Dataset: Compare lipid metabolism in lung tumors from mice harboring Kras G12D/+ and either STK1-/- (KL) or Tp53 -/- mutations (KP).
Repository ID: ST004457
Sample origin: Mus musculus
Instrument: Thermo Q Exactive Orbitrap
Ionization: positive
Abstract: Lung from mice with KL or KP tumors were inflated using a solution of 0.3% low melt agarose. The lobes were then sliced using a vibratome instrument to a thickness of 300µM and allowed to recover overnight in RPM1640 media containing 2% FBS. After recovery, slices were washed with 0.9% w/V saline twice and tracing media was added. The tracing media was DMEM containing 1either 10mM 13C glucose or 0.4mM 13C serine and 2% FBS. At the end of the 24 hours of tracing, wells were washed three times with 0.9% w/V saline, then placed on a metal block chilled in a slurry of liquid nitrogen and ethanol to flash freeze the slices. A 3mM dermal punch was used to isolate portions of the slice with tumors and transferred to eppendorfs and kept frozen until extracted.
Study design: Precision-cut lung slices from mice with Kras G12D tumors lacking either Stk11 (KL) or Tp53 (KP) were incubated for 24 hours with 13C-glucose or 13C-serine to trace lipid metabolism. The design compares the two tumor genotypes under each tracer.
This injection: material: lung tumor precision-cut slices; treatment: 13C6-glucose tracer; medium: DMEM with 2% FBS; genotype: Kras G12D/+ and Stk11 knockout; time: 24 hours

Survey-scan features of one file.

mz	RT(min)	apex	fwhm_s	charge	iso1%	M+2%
690.543	12.37	1.8e6	9	1	49	-
1629.155	12.37	1.4e6	3	-	-	-
1311.851	12.37	1.4e6	6	-	-	-
828.610	12.37	1.4e6	4	-	-	-
847.643	12.37	1.3e6	3	-	-	-
611.540	12.37	9.6e5	4	-	-	-
762.543	12.38	6.4e6	5	-	-	-
1644.193	12.38	5.9e6	4	1	121	70
1526.112	12.38	3.5e6	4	1	100	74
1536.136	12.38	2.4e6	6	1	89	73
1584.097	12.38	2.0e6	3	1	110	-
1581.203	12.38	1.8e6	8	-	-	-
1530.131	12.38	1.7e6	3	-	-	-
1587.109	12.38	1.6e6	3	-	-	-
717.562	12.38	1.3e6	9	-	-	-
822.600	12.38	1.3e6	13	1	74	-
766.680	12.38	1.2e6	20	-	-	-
802.586	12.38	1.2e6	3	-	-	-
613.482	12.38	1.0e6	3	-	-	-
910.631	12.38	1.0e6	3	-	-	-
764.554	12.38	9.2e5	3	-	-	-
832.582	12.38	3.3e6	6	1	65	-
1559.176	12.38	3.0e6	5	1	59	60
1534.120	12.38	2.6e6	6	-	-	-
821.639	12.38	2.0e6	4	-	-	-
819.629	12.38	1.2e6	4	-	-	-
731.692	12.38	1.0e6	3	-	-	-
1544.162	12.39	1.1e7	5	1	90	82
1602.145	12.39	4.8e6	4	1	104	60
823.644	12.39	3.1e6	5	1	69	92
1518.086	12.39	2.5e6	6	1	93	-
827.656	12.39	2.2e6	6	1	49	39
807.604	12.39	1.6e6	5	1	63	71
852.774	12.39	1.0e6	5	-	-	-
1521.105	12.39	1.0e6	5	1	74	-
1560.096	12.40	3.5e6	4	1	109	58
1516.131	12.40	1.9e6	13	1	87	-
1504.122	12.40	1.6e6	3	-	-	-
1312.854	12.40	1.4e6	6	-	-	-
762.630	12.40	9.7e5	6	-	-	-
